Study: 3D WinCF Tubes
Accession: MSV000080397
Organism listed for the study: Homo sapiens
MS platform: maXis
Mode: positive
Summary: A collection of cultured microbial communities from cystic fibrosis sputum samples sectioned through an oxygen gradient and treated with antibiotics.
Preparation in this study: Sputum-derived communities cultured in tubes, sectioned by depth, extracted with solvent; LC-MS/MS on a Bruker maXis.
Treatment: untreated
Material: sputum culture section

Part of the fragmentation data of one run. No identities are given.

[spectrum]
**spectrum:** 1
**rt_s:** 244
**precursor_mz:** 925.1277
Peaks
923.2146 = 0.05
923.0100 = 0.13
922.0070 = 1.00
822.2509 = 0.05
744.8287 = 0.05
571.3155 = 0.05
486.2724 = 0.05
467.0512 = 0.05
391.2337 = 0.05
367.2352 = 0.05
332.9807 = 0.06
312.8607 = 0.05
306.1218 = 0.05
169.1369 = 0.05
136.0748 = 0.11
98.9197 = 0.07
86.0957 = 0.05
74.8755 = 0.05

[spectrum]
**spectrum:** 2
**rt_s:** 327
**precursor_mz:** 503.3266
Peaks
375.2281 = 0.06
308.0163 = 0.06
281.1544 = 0.07
264.1457 = 0.07
262.8480 = 0.05
261.1672 = 0.14
260.1635 = 0.79
253.9410 = 0.08
246.1835 = 0.06
245.1735 = 0.27
244.1697 = 1.00
244.0915 = 0.08
242.1483 = 0.05
187.8080 = 0.05
154.1037 = 0.05
143.0822 = 0.06
101.0604 = 0.06
47.9167 = 0.06

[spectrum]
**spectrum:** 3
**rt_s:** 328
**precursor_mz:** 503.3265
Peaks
459.0042 = 0.03
419.3058 = 0.03
370.0588 = 0.03
266.1440 = 0.03
262.1682 = 0.04
261.1676 = 0.34
260.2134 = 0.04
260.1650 = 0.66
246.1730 = 0.03
245.1726 = 0.17
244.1691 = 1.00
172.0732 = 0.03
163.0724 = 0.03
159.0686 = 0.04
152.0646 = 0.03
95.0511 = 0.03
79.0554 = 0.03
77.9440 = 0.02

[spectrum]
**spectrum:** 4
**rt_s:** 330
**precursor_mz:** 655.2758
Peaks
655.2784 = 1.00
615.4791 = 0.12
566.9086 = 0.14
526.9664 = 0.12
507.1998 = 0.17
460.8245 = 0.12
458.2506 = 0.13
425.1673 = 0.14
412.1317 = 0.12
410.1666 = 0.17
409.1634 = 0.32
403.2413 = 0.12
324.1878 = 0.18
244.1627 = 0.15
209.0284 = 0.12
207.9979 = 0.14
164.9240 = 0.12
140.9005 = 0.13

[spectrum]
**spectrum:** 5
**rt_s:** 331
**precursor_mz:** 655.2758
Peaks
655.2748 = 1.00
637.2595 = 0.10
514.7986 = 0.08
409.1674 = 0.18
395.1865 = 0.09
394.9968 = 0.10
387.9643 = 0.08
385.1308 = 0.08
380.2000 = 0.10
373.9120 = 0.08
369.3669 = 0.08
309.2419 = 0.09
283.0306 = 0.09
281.1675 = 0.09
234.9299 = 0.08
222.8794 = 0.11
204.0915 = 0.12
137.0036 = 0.09

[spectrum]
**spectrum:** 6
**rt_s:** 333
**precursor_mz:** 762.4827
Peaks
745.4074 = 0.07
697.0518 = 0.07
625.0340 = 0.10
609.6586 = 0.07
589.1552 = 0.06
482.8055 = 0.06
471.2265 = 0.07
447.1859 = 0.06
435.9286 = 0.07
296.2545 = 0.07
261.1686 = 0.29
260.2283 = 0.08
260.1635 = 1.00
245.1723 = 0.08
245.0705 = 0.07
244.1684 = 0.53
201.0838 = 0.06
162.0636 = 0.06

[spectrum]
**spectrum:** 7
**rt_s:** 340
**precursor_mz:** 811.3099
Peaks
759.1265 = 0.08
627.3632 = 0.10
590.1168 = 0.08
546.0380 = 0.08
484.2708 = 0.08
427.1411 = 0.16
426.2262 = 0.09
426.1453 = 0.32
425.1371 = 1.00
395.1910 = 0.08
372.0352 = 0.09
359.2163 = 0.08
330.8763 = 0.08
233.9350 = 0.08
222.9391 = 0.09
99.0779 = 0.11
90.0713 = 0.08
86.0956 = 0.09

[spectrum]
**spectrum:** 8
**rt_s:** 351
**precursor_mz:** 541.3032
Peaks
523.2084 = 0.08
398.2353 = 0.10
338.1619 = 0.10
329.1460 = 0.08
305.9751 = 0.09
283.1522 = 0.23
282.1482 = 1.00
280.1664 = 0.17
279.1545 = 0.09
260.2006 = 0.09
258.1843 = 0.10
248.9008 = 0.09
230.9917 = 0.08
227.2035 = 0.08
181.0963 = 0.09
153.0885 = 0.08
109.0980 = 0.09
101.0584 = 0.08

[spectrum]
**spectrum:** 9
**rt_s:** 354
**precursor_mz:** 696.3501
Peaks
564.1575 = 0.08
477.1790 = 0.08
438.2730 = 0.09
438.1947 = 0.34
437.1935 = 1.00
435.6800 = 0.07
399.3112 = 0.08
369.1532 = 0.09
359.2142 = 0.13
296.8093 = 0.07
286.8999 = 0.07
262.0510 = 0.07
218.0889 = 0.07
206.1015 = 0.08
184.1859 = 0.10
181.0884 = 0.08
168.0139 = 0.10
133.0835 = 0.08

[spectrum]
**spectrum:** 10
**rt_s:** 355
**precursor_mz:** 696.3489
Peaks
608.1434 = 0.06
555.2175 = 0.06
463.1192 = 0.06
443.1682 = 0.06
439.2017 = 0.07
438.1926 = 0.19
437.1948 = 1.00
436.0037 = 0.06
400.2191 = 0.07
378.1834 = 0.06
359.2170 = 0.13
341.2127 = 0.07
338.1767 = 0.06
331.2087 = 0.06
299.1530 = 0.05
282.2822 = 0.07
276.7387 = 0.06
226.0903 = 0.08

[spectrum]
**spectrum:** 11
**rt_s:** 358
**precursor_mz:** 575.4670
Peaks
319.1819 = 0.04
279.2307 = 0.13
261.2205 = 0.06
261.1678 = 0.19
260.1643 = 1.00
260.1244 = 0.07
258.1876 = 0.06
258.1395 = 0.04
243.2116 = 0.12
173.1278 = 0.06
167.1054 = 0.06
153.0885 = 0.06
138.0923 = 0.06
135.0796 = 0.06
123.1165 = 0.05
123.0782 = 0.04
107.0847 = 0.04
91.0507 = 0.05

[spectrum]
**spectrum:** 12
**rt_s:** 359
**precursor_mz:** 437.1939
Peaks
437.1915 = 1.00
349.9820 = 0.11
336.9893 = 0.11
321.9688 = 0.11
320.9958 = 0.11
309.0041 = 0.11
305.0038 = 0.18
292.9356 = 0.18
291.7213 = 0.10
258.7083 = 0.12
234.2174 = 0.11
233.9315 = 0.11
228.1302 = 0.15
202.1112 = 0.19
138.0410 = 0.11
122.0724 = 0.11
113.0619 = 0.11
98.9194 = 0.10

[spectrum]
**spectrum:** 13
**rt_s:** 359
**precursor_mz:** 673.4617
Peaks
611.8939 = 0.11
461.1359 = 0.10
360.2183 = 0.25
359.2156 = 0.52
355.1864 = 0.10
342.2082 = 0.19
341.2052 = 0.74
337.2328 = 0.13
333.9850 = 0.12
317.1997 = 0.10
311.9955 = 0.10
299.3660 = 0.10
290.1006 = 0.09
261.1986 = 0.11
261.1642 = 0.41
260.1630 = 1.00
233.1750 = 0.09
204.0886 = 0.10

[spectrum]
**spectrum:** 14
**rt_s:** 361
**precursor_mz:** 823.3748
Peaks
752.4249 = 0.06
528.2949 = 0.06
509.1355 = 0.07
439.2063 = 0.10
438.1929 = 0.40
437.2909 = 0.08
437.1945 = 1.00
387.1423 = 0.07
361.9014 = 0.07
361.2210 = 0.06
280.0984 = 0.06
266.9551 = 0.06
213.1614 = 0.07
191.0691 = 0.11
169.0538 = 0.10
159.0886 = 0.07
126.0713 = 0.07
119.0211 = 0.07

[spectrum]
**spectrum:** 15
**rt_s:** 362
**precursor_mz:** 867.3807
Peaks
695.0796 = 0.08
525.1787 = 0.08
455.1632 = 0.11
454.1728 = 0.30
453.1689 = 1.00
438.2000 = 0.18
437.1922 = 0.61
436.9708 = 0.10
435.1734 = 0.09
424.4255 = 0.08
357.2084 = 0.08
323.6831 = 0.09
282.2117 = 0.09
282.1382 = 0.08
227.1794 = 0.08
202.1055 = 0.08
156.0393 = 0.08
155.0748 = 0.07

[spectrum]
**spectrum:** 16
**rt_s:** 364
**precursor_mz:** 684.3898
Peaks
653.1343 = 0.07
586.2471 = 0.09
585.0706 = 0.08
509.2073 = 0.07
499.0400 = 0.07
438.1986 = 0.15
331.1202 = 0.07
278.1921 = 0.09
272.1895 = 0.11
271.1872 = 0.38
270.2385 = 0.08
270.1843 = 1.00
269.1684 = 0.07
268.1687 = 0.60
268.1158 = 0.09
254.2481 = 0.08
206.9556 = 0.07
102.0942 = 0.07

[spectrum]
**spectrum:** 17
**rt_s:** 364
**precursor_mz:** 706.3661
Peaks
644.1428 = 0.08
513.0409 = 0.11
509.0279 = 0.10
453.1597 = 0.13
438.9471 = 0.08
438.1966 = 0.43
437.2702 = 0.09
437.1939 = 1.00
299.0943 = 0.11
296.1982 = 0.21
277.2148 = 0.15
259.1721 = 0.09
249.1516 = 0.08
232.1108 = 0.09
183.0947 = 0.10
172.0784 = 0.12
153.0639 = 0.10
119.0949 = 0.08

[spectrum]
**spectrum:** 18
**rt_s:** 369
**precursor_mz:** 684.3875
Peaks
512.1141 = 0.03
511.1653 = 0.03
439.1931 = 0.05
438.1971 = 0.06
437.1933 = 0.20
366.0926 = 0.03
343.1628 = 0.03
272.1984 = 0.06
271.1874 = 0.31
270.1846 = 1.00
270.0825 = 0.03
269.1661 = 0.03
268.1692 = 0.10
254.2451 = 0.03
249.9605 = 0.04
217.0772 = 0.03
120.0449 = 0.03
119.0798 = 0.03

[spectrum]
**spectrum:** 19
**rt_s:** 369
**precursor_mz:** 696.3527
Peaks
594.1794 = 0.09
440.1977 = 0.05
438.1977 = 0.20
437.1933 = 1.00
397.0580 = 0.05
361.1986 = 0.05
335.0000 = 0.05
303.1235 = 0.05
286.1813 = 0.05
284.2009 = 0.13
282.1819 = 0.05
268.2626 = 0.08
259.8288 = 0.06
234.8782 = 0.05
213.2312 = 0.06
184.9502 = 0.05
184.0645 = 0.06
135.0029 = 0.06

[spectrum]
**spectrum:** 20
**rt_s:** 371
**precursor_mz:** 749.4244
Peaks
713.3111 = 0.09
455.9983 = 0.08
439.2016 = 0.11
438.2855 = 0.09
438.1953 = 0.32
437.2424 = 0.14
437.1951 = 1.00
416.2163 = 0.09
416.1329 = 0.08
415.2453 = 0.09
415.1926 = 0.09
337.2272 = 0.09
336.2281 = 0.13
336.1945 = 0.09
335.2200 = 0.21
312.2803 = 0.12
135.0812 = 0.09
119.0841 = 0.10

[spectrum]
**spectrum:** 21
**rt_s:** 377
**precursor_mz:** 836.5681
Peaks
566.3786 = 0.04
565.3679 = 0.08
490.2197 = 0.03
335.2092 = 0.03
313.2009 = 0.03
312.1936 = 0.05
310.1812 = 0.03
295.1861 = 0.26
294.1823 = 1.00
293.1693 = 0.08
292.1663 = 0.12
291.8739 = 0.03
274.2043 = 0.03
273.2092 = 0.03
242.8411 = 0.03
184.0730 = 0.04
146.1371 = 0.03
138.9064 = 0.04

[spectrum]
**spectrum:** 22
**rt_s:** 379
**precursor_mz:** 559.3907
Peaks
532.8012 = 0.03
294.1828 = 0.04
292.1680 = 0.05
290.2053 = 0.05
289.1972 = 0.11
288.1959 = 1.00
286.2674 = 0.03
285.2071 = 0.10
284.2328 = 0.03
274.2082 = 0.08
273.2043 = 0.22
272.2011 = 0.90
271.1160 = 0.03
270.1830 = 0.21
225.9380 = 0.03
160.0746 = 0.03
159.0645 = 0.04
72.8915 = 0.03

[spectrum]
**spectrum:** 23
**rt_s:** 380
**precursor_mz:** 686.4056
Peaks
488.1193 = 0.08
474.1879 = 0.07
453.1633 = 0.08
438.1902 = 0.10
413.2146 = 0.07
337.2746 = 0.08
308.9138 = 0.07
287.9787 = 0.08
274.2412 = 0.09
273.2039 = 0.37
272.2022 = 1.00
272.1023 = 0.07
271.1911 = 0.11
270.1851 = 0.52
262.8821 = 0.09
213.0905 = 0.07
157.1317 = 0.09
129.1006 = 0.07

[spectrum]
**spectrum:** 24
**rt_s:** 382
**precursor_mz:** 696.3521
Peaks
577.3694 = 0.07
496.2361 = 0.09
473.1836 = 0.06
439.1940 = 0.10
438.2014 = 0.39
437.1965 = 1.00
402.9022 = 0.07
383.9536 = 0.08
300.9401 = 0.07
285.1650 = 0.06
281.2143 = 0.06
281.0810 = 0.07
277.2150 = 0.06
188.1431 = 0.07
185.0935 = 0.07
167.9829 = 0.09
129.1049 = 0.07
119.0906 = 0.08

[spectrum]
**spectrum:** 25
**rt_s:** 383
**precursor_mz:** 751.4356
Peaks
747.5089 = 0.12
523.3352 = 0.15
467.2087 = 0.12
454.2673 = 0.12
439.1998 = 0.19
438.1934 = 0.26
437.1938 = 1.00
384.8808 = 0.12
339.3397 = 0.12
337.2368 = 0.45
337.0976 = 0.20
335.2189 = 0.17
332.2727 = 0.13
303.1231 = 0.12
212.0974 = 0.12
200.1320 = 0.13
184.0778 = 0.13
87.9518 = 0.14

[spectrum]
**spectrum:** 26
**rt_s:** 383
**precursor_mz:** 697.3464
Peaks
462.1565 = 0.12
452.2951 = 0.11
438.1958 = 0.20
437.1930 = 1.00
431.2303 = 0.12
413.3470 = 0.14
325.2299 = 0.14
306.0791 = 0.11
304.1450 = 0.13
303.1164 = 0.12
295.0717 = 0.11
282.1584 = 0.15
272.1967 = 0.16
212.1467 = 0.14
205.0979 = 0.13
119.0796 = 0.14
109.1000 = 0.11
79.9061 = 0.12

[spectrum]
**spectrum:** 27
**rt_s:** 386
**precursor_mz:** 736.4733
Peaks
663.0995 = 0.04
622.0908 = 0.04
594.2474 = 0.04
565.8492 = 0.04
559.2296 = 0.04
484.8961 = 0.04
476.8187 = 0.04
439.1994 = 0.14
438.1993 = 0.21
437.1933 = 1.00
398.9260 = 0.04
391.2055 = 0.05
371.9083 = 0.04
322.2802 = 0.05
319.2227 = 0.07
184.0740 = 0.04
148.0830 = 0.04
104.1047 = 0.05

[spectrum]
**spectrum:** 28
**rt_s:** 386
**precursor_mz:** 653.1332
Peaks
554.0865 = 0.09
552.0782 = 0.22
459.1018 = 0.08
437.1913 = 0.11
359.2180 = 0.10
349.9750 = 0.12
339.0106 = 0.09
338.2415 = 0.24
337.2354 = 1.00
335.6917 = 0.10
325.2830 = 0.11
305.0070 = 0.08
260.1631 = 0.23
238.1433 = 0.08
234.8325 = 0.08
209.0889 = 0.08
175.0625 = 0.09
133.1018 = 0.10

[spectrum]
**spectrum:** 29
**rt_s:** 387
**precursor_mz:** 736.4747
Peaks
658.8472 = 0.04
511.3271 = 0.03
485.0360 = 0.04
439.1985 = 0.08
438.1966 = 0.38
437.1936 = 1.00
420.2059 = 0.04
401.0330 = 0.03
389.2812 = 0.03
337.2379 = 0.03
322.2741 = 0.13
309.1126 = 0.03
304.1280 = 0.04
282.2119 = 0.04
274.1783 = 0.04
262.7561 = 0.04
184.0699 = 0.04
144.0683 = 0.03

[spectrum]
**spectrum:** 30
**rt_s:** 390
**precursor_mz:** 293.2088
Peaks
237.1106 = 0.11
236.1066 = 0.23
222.0903 = 0.09
210.0889 = 0.26
197.0815 = 0.11
196.0813 = 0.27
186.0879 = 0.13
185.0829 = 0.19
184.0742 = 1.00
183.0678 = 0.26
179.0796 = 0.09
177.0407 = 0.09
173.0918 = 0.10
168.0798 = 0.11
159.0689 = 0.18
145.0507 = 0.09
133.1018 = 0.10
103.0587 = 0.09

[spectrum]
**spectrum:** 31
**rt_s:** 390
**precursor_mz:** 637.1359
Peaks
559.1631 = 0.24
538.0892 = 0.32
537.0913 = 0.64
536.0905 = 0.80
534.0854 = 0.25
459.1080 = 0.25
377.9818 = 0.19
333.9874 = 0.40
323.1544 = 0.18
320.9977 = 0.22
309.1791 = 0.25
294.9390 = 0.63
289.0128 = 0.33
276.9302 = 0.43
272.9750 = 0.18
261.1658 = 0.26
260.1644 = 1.00
146.0267 = 0.26

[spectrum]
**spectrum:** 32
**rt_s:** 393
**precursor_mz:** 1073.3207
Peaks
842.2280 = 0.12
678.1231 = 0.11
664.4507 = 0.12
660.1265 = 0.32
659.2021 = 0.11
659.1153 = 1.00
657.1111 = 0.12
575.0402 = 0.12
411.1635 = 0.11
389.2141 = 0.11
368.1489 = 0.12
307.1164 = 0.13
301.2985 = 0.13
281.1340 = 0.12
252.1508 = 0.13
215.1366 = 0.12
176.0648 = 0.11
140.0615 = 0.13

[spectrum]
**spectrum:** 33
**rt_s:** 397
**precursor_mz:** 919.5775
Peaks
684.1383 = 0.31
649.4562 = 0.34
580.5068 = 0.30
561.0970 = 0.34
510.2560 = 0.39
485.0971 = 0.33
466.2894 = 0.71
454.3061 = 0.41
449.2018 = 0.31
436.3064 = 0.34
387.1854 = 0.31
327.2765 = 0.29
320.2021 = 0.35
315.2908 = 0.36
313.3376 = 0.35
313.2715 = 1.00
164.0079 = 0.36
104.1026 = 0.58

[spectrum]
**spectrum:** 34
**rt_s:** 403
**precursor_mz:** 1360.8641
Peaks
909.5717 = 0.14
908.5842 = 0.11
907.5794 = 0.40
692.3524 = 0.06
576.2474 = 0.09
538.1737 = 0.06
519.3643 = 0.06
498.3611 = 0.10
498.2541 = 0.09
480.3062 = 0.07
477.2672 = 0.07
476.2844 = 0.14
458.0508 = 0.07
456.3025 = 0.15
455.2931 = 0.39
454.2941 = 1.00
436.2845 = 0.07
104.1087 = 0.07

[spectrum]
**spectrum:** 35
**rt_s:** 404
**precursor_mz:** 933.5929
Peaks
518.3143 = 0.11
481.3100 = 0.12
480.3083 = 0.50
478.2785 = 0.08
477.2788 = 0.25
476.3297 = 0.08
476.2750 = 0.45
460.2872 = 0.07
458.2849 = 0.07
455.3447 = 0.10
455.3022 = 0.09
454.2939 = 0.47
433.2374 = 0.07
415.2251 = 0.09
340.2932 = 0.26
339.2885 = 1.00
314.2784 = 0.13
313.2744 = 0.43

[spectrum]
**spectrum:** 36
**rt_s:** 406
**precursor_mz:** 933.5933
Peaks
497.9526 = 0.10
481.3133 = 0.20
480.3115 = 0.39
477.2743 = 0.20
476.3167 = 0.10
476.2740 = 0.45
455.2971 = 0.29
454.2938 = 0.66
436.2801 = 0.11
434.3156 = 0.11
433.2260 = 0.14
340.2939 = 0.48
339.2905 = 1.00
314.2751 = 0.14
313.2793 = 0.31
254.2989 = 0.11
240.2738 = 0.10
81.0672 = 0.11

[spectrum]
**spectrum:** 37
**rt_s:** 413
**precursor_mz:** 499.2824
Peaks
475.2224 = 0.05
460.2527 = 0.10
459.2462 = 1.00
442.2326 = 0.07
441.2367 = 0.14
410.2692 = 0.05
353.3641 = 0.05
339.2872 = 0.19
327.2012 = 0.05
325.2802 = 0.05
319.2707 = 0.06
313.2731 = 0.16
287.2466 = 0.06
229.0710 = 0.06
195.0004 = 0.07
184.0732 = 0.11
149.0764 = 0.07
137.1292 = 0.05

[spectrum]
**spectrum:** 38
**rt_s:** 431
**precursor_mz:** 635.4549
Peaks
635.4485 = 0.11
433.3878 = 0.09
372.1685 = 0.09
367.2302 = 0.09
355.2158 = 0.74
343.2219 = 0.12
338.2113 = 0.48
337.2577 = 0.12
337.2055 = 1.00
320.1954 = 0.17
319.2386 = 0.09
319.1936 = 0.48
290.2494 = 0.09
276.0905 = 0.10
261.1696 = 0.09
238.1399 = 0.09
113.1358 = 0.09
112.0853 = 0.10

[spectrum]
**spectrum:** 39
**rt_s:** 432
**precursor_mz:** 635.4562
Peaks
585.4310 = 0.12
493.2084 = 0.11
356.2473 = 0.11
355.2156 = 0.41
344.2275 = 0.11
339.2642 = 0.11
338.2115 = 0.12
337.2060 = 1.00
335.1561 = 0.19
335.1161 = 0.11
321.2343 = 0.21
320.1927 = 0.11
319.1947 = 0.42
317.1996 = 0.11
242.2832 = 0.18
231.1304 = 0.12
201.1175 = 0.13
173.0236 = 0.10

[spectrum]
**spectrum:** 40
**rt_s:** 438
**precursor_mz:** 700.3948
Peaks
700.3974 = 0.92
554.3357 = 0.22
553.3299 = 0.56
533.2134 = 0.14
503.2560 = 0.18
412.8097 = 0.14
408.2793 = 0.19
407.2750 = 1.00
357.1853 = 0.18
333.1052 = 0.15
316.1115 = 0.25
315.1058 = 0.75
314.3842 = 0.13
259.1529 = 0.14
221.1170 = 0.15
211.1349 = 0.14
173.1413 = 0.13
95.0995 = 0.16

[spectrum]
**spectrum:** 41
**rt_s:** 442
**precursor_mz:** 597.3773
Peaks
595.3812 = 0.07
321.2299 = 0.05
320.2281 = 0.27
319.2241 = 1.00
302.1460 = 0.06
301.1406 = 0.27
214.0826 = 0.02
103.0586 = 0.02

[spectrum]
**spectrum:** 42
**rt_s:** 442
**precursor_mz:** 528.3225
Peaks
528.3199 = 0.47
526.2917 = 0.10
385.1942 = 0.15
382.2639 = 0.25
381.2609 = 0.85
358.1909 = 0.33
357.1887 = 1.00
355.3065 = 0.11
341.3024 = 0.29
319.2221 = 0.14
212.1321 = 0.20
211.1295 = 0.59
187.0595 = 0.19
184.0729 = 0.47
169.0456 = 0.22
166.1253 = 0.09
137.1340 = 0.14
133.1041 = 0.09

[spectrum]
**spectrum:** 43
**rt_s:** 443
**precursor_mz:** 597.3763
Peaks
595.3815 = 0.04
321.2295 = 0.05
320.2274 = 0.25
319.2247 = 1.00
303.1391 = 0.02
302.1433 = 0.03
301.1406 = 0.20
280.2364 = 0.02
133.0869 = 0.02

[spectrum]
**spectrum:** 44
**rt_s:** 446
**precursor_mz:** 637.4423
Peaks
344.2201 = 0.08
343.2471 = 0.08
342.2400 = 0.10
342.2110 = 0.09
341.2070 = 1.00
338.0957 = 0.08
327.1399 = 0.09
324.3302 = 0.12
319.2183 = 0.08
289.2523 = 0.09
284.1753 = 0.08
261.1567 = 0.08
247.2058 = 0.14
215.1452 = 0.08
153.1277 = 0.08
148.0828 = 0.08
132.0990 = 0.09
86.0936 = 0.28

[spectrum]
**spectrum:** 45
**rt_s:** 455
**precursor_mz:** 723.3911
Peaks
723.3890 = 0.69
553.2576 = 0.36
553.0410 = 0.14
539.2992 = 0.18
539.2438 = 0.24
527.2401 = 0.27
526.2332 = 0.24
525.3110 = 0.18
525.2297 = 1.00
467.2304 = 0.14
373.1665 = 0.13
315.1531 = 0.14
308.1590 = 0.15
184.0702 = 0.14
177.0184 = 0.16
155.0117 = 0.31
151.0929 = 0.13
95.0899 = 0.18

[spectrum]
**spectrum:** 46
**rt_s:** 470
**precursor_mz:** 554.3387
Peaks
554.3397 = 0.95
408.2764 = 0.52
407.2783 = 0.82
369.3351 = 0.75
357.1875 = 0.59
351.1072 = 0.24
341.3130 = 0.24
321.2425 = 0.35
313.3113 = 0.23
309.6860 = 0.29
300.0854 = 0.21
260.1643 = 0.26
212.1498 = 0.23
211.1607 = 0.25
211.1304 = 1.00
187.0557 = 0.35
177.1270 = 0.28
113.9982 = 0.22

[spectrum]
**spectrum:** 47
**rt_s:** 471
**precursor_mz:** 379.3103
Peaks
379.3115 = 1.00
377.3485 = 0.12
344.2277 = 0.11
343.2180 = 0.10
288.1604 = 0.13
195.1049 = 0.11
191.0609 = 0.10
191.0335 = 0.14
183.0835 = 0.14
182.0809 = 0.21
177.9639 = 0.14
156.9994 = 0.15
150.0854 = 0.12
143.0583 = 0.13
124.0461 = 0.11
123.1170 = 0.12
79.0041 = 0.13
78.9564 = 0.11

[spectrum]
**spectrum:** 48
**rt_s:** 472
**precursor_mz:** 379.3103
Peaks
379.3116 = 1.00
374.3192 = 0.06
343.2250 = 0.07
337.2044 = 0.06
275.9154 = 0.07
273.0534 = 0.06
231.1213 = 0.07
228.0220 = 0.06
220.1779 = 0.06
197.1007 = 0.07
196.0959 = 0.06
195.0878 = 0.08
183.0785 = 0.08
182.0822 = 0.14
164.0689 = 0.06
142.9512 = 0.10
121.0618 = 0.07
93.0652 = 0.07

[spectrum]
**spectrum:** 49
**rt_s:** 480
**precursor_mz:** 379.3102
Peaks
379.3113 = 1.00
375.2779 = 0.07
360.3264 = 0.08
290.1245 = 0.09
287.0009 = 0.06
272.1184 = 0.08
223.1081 = 0.08
221.1083 = 0.09
209.1090 = 0.06
197.8580 = 0.06
197.0926 = 0.11
196.1365 = 0.07
195.1272 = 0.06
195.0894 = 0.10
183.0841 = 0.07
182.0809 = 0.14
166.0612 = 0.09
72.0723 = 0.08

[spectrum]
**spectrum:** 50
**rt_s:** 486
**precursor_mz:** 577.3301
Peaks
577.3340 = 0.13
448.0984 = 0.10
408.1981 = 0.11
407.2028 = 0.25
395.3561 = 0.10
388.9278 = 0.11
380.1765 = 0.30
379.1717 = 1.00
323.1576 = 0.11
319.2244 = 0.13
305.1304 = 0.10
261.1445 = 0.13
250.1472 = 0.11
233.1090 = 0.11
214.0533 = 0.11
181.1470 = 0.11
177.0025 = 0.10
155.0080 = 0.10

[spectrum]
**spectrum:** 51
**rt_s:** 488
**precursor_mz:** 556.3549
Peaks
556.3525 = 0.76
439.3054 = 0.11
410.2943 = 0.29
409.2923 = 1.00
385.2161 = 0.14
358.2276 = 0.09
358.1884 = 0.31
357.2379 = 0.09
357.1887 = 0.59
345.6788 = 0.09
285.1885 = 0.10
279.2409 = 0.09
239.1592 = 0.27
212.1349 = 0.13
211.1309 = 0.95
187.0555 = 0.15
184.0712 = 0.09
169.0459 = 0.12

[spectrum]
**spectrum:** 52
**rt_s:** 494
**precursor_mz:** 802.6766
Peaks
662.6050 = 0.17
661.6256 = 0.14
605.5465 = 0.10
575.5068 = 0.08
538.3847 = 0.09
433.2756 = 0.09
390.2889 = 0.09
369.3395 = 0.08
316.1380 = 0.10
264.2755 = 0.10
257.2041 = 0.10
241.0752 = 0.09
194.9963 = 0.08
185.0790 = 0.13
184.1086 = 0.15
184.0733 = 1.00
183.8403 = 0.10
164.9301 = 0.11

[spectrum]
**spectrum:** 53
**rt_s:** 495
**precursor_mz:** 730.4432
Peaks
730.4434 = 0.88
591.5216 = 0.16
584.4130 = 0.35
583.5087 = 0.15
583.3818 = 0.24
552.2744 = 0.20
532.2832 = 0.15
531.2783 = 0.54
438.3289 = 0.44
437.3262 = 1.00
385.2241 = 0.16
316.1147 = 0.21
315.1073 = 0.32
221.1406 = 0.20
203.2233 = 0.14
192.1147 = 0.19
187.0593 = 0.17
184.0739 = 0.48

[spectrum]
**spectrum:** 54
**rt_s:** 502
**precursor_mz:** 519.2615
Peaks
519.2598 = 1.00
516.9200 = 0.04
505.2715 = 0.04
446.3419 = 0.04
377.6997 = 0.04
374.2806 = 0.05
344.2495 = 0.06
325.1223 = 0.04
313.1199 = 0.04
261.1684 = 0.06
260.1638 = 0.11
251.1429 = 0.04
251.0590 = 0.04
244.1283 = 0.05
190.1660 = 0.05
187.0565 = 0.04
125.0954 = 0.04
107.9568 = 0.06

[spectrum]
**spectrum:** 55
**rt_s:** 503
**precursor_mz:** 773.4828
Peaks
633.5657 = 0.15
520.2613 = 0.49
519.2606 = 0.98
518.1365 = 0.16
419.2401 = 0.13
409.0176 = 0.15
397.2674 = 0.12
385.7196 = 0.16
384.0427 = 0.13
355.0774 = 0.14
301.1604 = 0.13
279.2273 = 0.16
244.1656 = 0.15
211.0391 = 0.13
184.0719 = 1.00
161.0755 = 0.14
149.1297 = 0.14
147.0203 = 0.17

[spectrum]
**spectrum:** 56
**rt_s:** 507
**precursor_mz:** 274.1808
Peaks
274.1825 = 0.68
272.1985 = 0.23
258.1776 = 0.11
201.0836 = 0.12
188.0730 = 0.30
186.1033 = 0.12
177.0685 = 0.11
176.0682 = 0.24
175.0634 = 1.00
172.0756 = 0.11
159.0691 = 0.12
147.0730 = 0.12
146.0564 = 0.36
134.0781 = 0.11
130.0610 = 0.16
118.0622 = 0.12
116.0747 = 0.14
115.0511 = 0.13

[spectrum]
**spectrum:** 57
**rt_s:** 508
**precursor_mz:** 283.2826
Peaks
223.1197 = 0.30
222.1135 = 0.51
221.1060 = 0.40
220.0988 = 0.21
215.0621 = 0.19
214.0959 = 0.38
209.1061 = 0.21
208.1015 = 0.44
207.0919 = 1.00
206.0857 = 0.31
200.0854 = 0.24
194.0860 = 0.19
187.0721 = 0.26
186.0564 = 0.58
185.0702 = 0.19
180.0721 = 0.32
175.0614 = 0.21
107.0540 = 0.23

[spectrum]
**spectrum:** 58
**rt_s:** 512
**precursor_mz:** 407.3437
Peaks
407.3416 = 1.00
339.3066 = 0.04
264.2714 = 0.05
259.1303 = 0.04
252.1240 = 0.05
243.1137 = 0.06
201.1597 = 0.04
195.1408 = 0.04
195.0945 = 0.07
185.0832 = 0.04
184.0753 = 0.07
183.0858 = 0.06
182.0837 = 0.13
181.0720 = 0.04
172.0756 = 0.04
119.0709 = 0.05
98.9826 = 0.04
96.0420 = 0.04

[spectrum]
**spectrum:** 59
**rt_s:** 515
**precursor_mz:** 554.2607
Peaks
554.2580 = 1.00
535.9479 = 0.15
462.3743 = 0.11
451.3316 = 0.13
447.3116 = 0.15
420.1821 = 0.23
419.1874 = 0.28
407.3308 = 0.13
394.3408 = 0.10
394.2461 = 0.10
368.3548 = 0.14
264.2737 = 0.20
264.1238 = 0.10
242.2837 = 0.19
140.0686 = 0.12
133.0855 = 0.11
121.1012 = 0.14
87.9741 = 0.12

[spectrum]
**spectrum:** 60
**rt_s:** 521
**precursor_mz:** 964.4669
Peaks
754.6165 = 0.03
660.2867 = 0.08
659.2819 = 0.19
655.3357 = 0.07
654.3287 = 0.14
640.3105 = 0.05
639.3124 = 0.14
638.3063 = 0.50
637.3038 = 1.00
582.2527 = 0.04
581.2416 = 0.06
524.0937 = 0.04
333.2426 = 0.07
328.3232 = 0.10
326.1596 = 0.04
324.8994 = 0.04
153.1618 = 0.03
87.0404 = 0.04

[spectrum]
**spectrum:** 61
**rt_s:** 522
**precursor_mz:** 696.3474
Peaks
677.2969 = 0.04
660.2903 = 0.11
659.3890 = 0.03
659.2863 = 1.00
639.3077 = 0.02
638.3068 = 0.06
637.3051 = 0.12
582.2407 = 0.06
581.2410 = 0.15
526.1862 = 0.02
525.1790 = 0.05
393.0896 = 0.03
283.3111 = 0.02
101.0862 = 0.02

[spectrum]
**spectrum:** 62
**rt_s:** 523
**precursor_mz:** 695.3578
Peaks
693.4556 = 0.13
660.2977 = 0.17
659.2868 = 0.86
638.3038 = 0.17
637.3060 = 0.45
601.5181 = 0.13
583.2424 = 0.14
582.2435 = 0.13
581.2428 = 1.00
553.2809 = 0.13
526.1967 = 0.14
525.1757 = 0.15
473.0057 = 0.13
257.2298 = 0.12
184.0687 = 0.20
141.0915 = 0.11
137.0989 = 0.13
111.0417 = 0.13

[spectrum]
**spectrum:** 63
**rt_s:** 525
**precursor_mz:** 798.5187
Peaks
661.6146 = 0.11
659.6042 = 0.09
659.2838 = 0.08
637.2939 = 0.07
472.4025 = 0.09
347.1989 = 0.10
346.2314 = 0.12
345.2235 = 0.15
327.2132 = 0.12
255.1964 = 0.07
231.2148 = 0.07
185.0735 = 0.12
184.0729 = 1.00
183.1724 = 0.09
162.0507 = 0.08
145.0461 = 0.07
112.1250 = 0.07
95.0800 = 0.16

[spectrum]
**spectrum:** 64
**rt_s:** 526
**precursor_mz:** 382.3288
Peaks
380.3581 = 0.39
380.2982 = 0.42
310.3189 = 0.45
310.1263 = 0.44
270.1827 = 0.42
259.2421 = 0.40
242.1535 = 0.44
240.1224 = 0.40
232.9834 = 0.47
214.1141 = 0.39
175.1163 = 0.50
172.0789 = 1.00
171.9842 = 0.50
160.0702 = 0.63
159.0680 = 0.51
126.0532 = 0.48
119.0860 = 0.48
118.0815 = 0.47

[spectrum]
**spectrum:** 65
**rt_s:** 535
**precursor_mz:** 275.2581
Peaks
233.1419 = 0.12
202.0812 = 0.16
200.1070 = 0.10
189.0759 = 0.17
188.0709 = 0.31
177.0689 = 0.11
175.0627 = 1.00
174.1160 = 0.11
162.0522 = 0.11
155.0874 = 0.11
147.0659 = 0.64
146.0593 = 0.44
131.0821 = 0.11
129.0530 = 0.11
118.0667 = 0.12
105.0700 = 0.16
101.0624 = 0.12
62.0619 = 0.10

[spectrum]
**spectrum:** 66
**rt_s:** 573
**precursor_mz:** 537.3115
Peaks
537.3096 = 1.00
503.2943 = 0.13
299.3005 = 0.22
283.2646 = 0.13
282.2773 = 0.32
282.0781 = 0.13
281.3074 = 0.13
265.0164 = 0.17
260.1629 = 0.15
238.1522 = 0.12
199.9240 = 0.13
183.2184 = 0.14
181.9023 = 0.15
176.1150 = 0.17
173.1335 = 0.14
140.9971 = 0.16
107.0849 = 0.14
82.0618 = 0.16

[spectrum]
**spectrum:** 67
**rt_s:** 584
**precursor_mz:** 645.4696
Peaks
645.4725 = 1.00
643.4592 = 0.20
643.2888 = 0.23
526.3589 = 0.12
391.2452 = 0.24
376.2484 = 0.13
345.2312 = 0.11
263.1909 = 0.13
257.2266 = 0.14
255.1679 = 0.14
252.1538 = 0.12
236.2416 = 0.15
143.0724 = 0.12
133.0832 = 0.14
118.0254 = 0.14
110.0322 = 0.14
109.1000 = 0.13
74.9062 = 0.13

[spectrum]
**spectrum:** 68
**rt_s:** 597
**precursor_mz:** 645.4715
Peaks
645.4725 = 1.00
643.4492 = 0.38
517.3459 = 0.11
474.6588 = 0.12
392.2397 = 0.14
334.8942 = 0.14
334.1997 = 0.11
313.2747 = 0.14
276.0707 = 0.14
264.2726 = 0.25
260.1635 = 0.12
241.2020 = 0.12
229.1491 = 0.11
225.2509 = 0.11
209.1174 = 0.16
145.0984 = 0.14
129.0709 = 0.11
125.0621 = 0.12

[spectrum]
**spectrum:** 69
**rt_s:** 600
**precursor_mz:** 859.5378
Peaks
859.5374 = 1.00
715.5466 = 0.16
678.0211 = 0.18
665.5114 = 0.17
551.5082 = 0.15
518.4911 = 0.15
418.3450 = 0.19
262.2436 = 0.16
256.2360 = 0.16
228.1390 = 0.21
171.1173 = 0.22
164.0154 = 0.15
161.0931 = 0.16
136.1206 = 0.15
118.0902 = 0.17
95.0839 = 0.18
80.9472 = 0.15
47.9730 = 0.19

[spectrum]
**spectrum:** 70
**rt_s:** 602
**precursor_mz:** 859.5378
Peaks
859.5389 = 1.00
712.3026 = 0.17
439.2723 = 0.23
421.0988 = 0.16
402.2943 = 0.19
374.2620 = 0.28
361.2667 = 0.21
346.2853 = 0.16
333.1542 = 0.15
288.1673 = 0.17
287.1963 = 0.16
283.0140 = 0.17
221.1290 = 0.17
211.2001 = 0.22
184.0733 = 0.56
151.0124 = 0.15
129.0665 = 0.15
128.0455 = 0.16

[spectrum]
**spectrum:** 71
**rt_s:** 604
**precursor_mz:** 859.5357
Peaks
859.5386 = 1.00
697.4861 = 0.10
496.4561 = 0.18
401.2987 = 0.12
394.3167 = 0.13
374.2533 = 0.21
373.2662 = 0.13
357.2492 = 0.11
356.2880 = 0.10
356.2530 = 0.20
286.2530 = 0.10
211.2052 = 0.11
184.0695 = 0.33
137.1290 = 0.10
127.0361 = 0.12
109.0251 = 0.11
96.0868 = 0.13
87.0498 = 0.16

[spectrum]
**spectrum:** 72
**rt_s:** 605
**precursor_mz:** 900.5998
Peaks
900.6005 = 1.00
897.6174 = 0.13
897.5672 = 0.17
837.4854 = 0.13
832.5396 = 0.14
713.2824 = 0.14
695.1517 = 0.14
660.5865 = 0.12
446.2438 = 0.15
410.7598 = 0.15
373.2554 = 0.19
341.1358 = 0.12
278.1848 = 0.13
242.8562 = 0.12
240.8498 = 0.13
180.1554 = 0.12
146.0600 = 0.15
140.0660 = 0.13

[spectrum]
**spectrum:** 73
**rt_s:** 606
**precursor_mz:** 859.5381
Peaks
859.5362 = 1.00
855.5718 = 0.04
659.3545 = 0.05
603.2928 = 0.04
496.4348 = 0.09
495.4404 = 0.08
355.2528 = 0.08
314.2765 = 0.05
313.2778 = 0.05
286.2444 = 0.08
285.2411 = 0.06
257.2146 = 0.10
212.2066 = 0.09
211.2016 = 0.07
184.0738 = 0.10
173.0156 = 0.04
145.0480 = 0.13
97.0284 = 0.05

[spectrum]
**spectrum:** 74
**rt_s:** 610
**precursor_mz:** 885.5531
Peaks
885.5562 = 1.00
719.5284 = 0.15
631.3348 = 0.14
522.5430 = 0.14
521.4604 = 0.15
402.2945 = 0.16
384.2718 = 0.14
383.2701 = 0.14
356.2576 = 0.24
340.2870 = 0.21
285.2614 = 0.15
261.1626 = 0.14
258.2154 = 0.18
212.2070 = 0.14
192.1749 = 0.14
184.0719 = 0.15
164.1067 = 0.14
97.0360 = 0.14
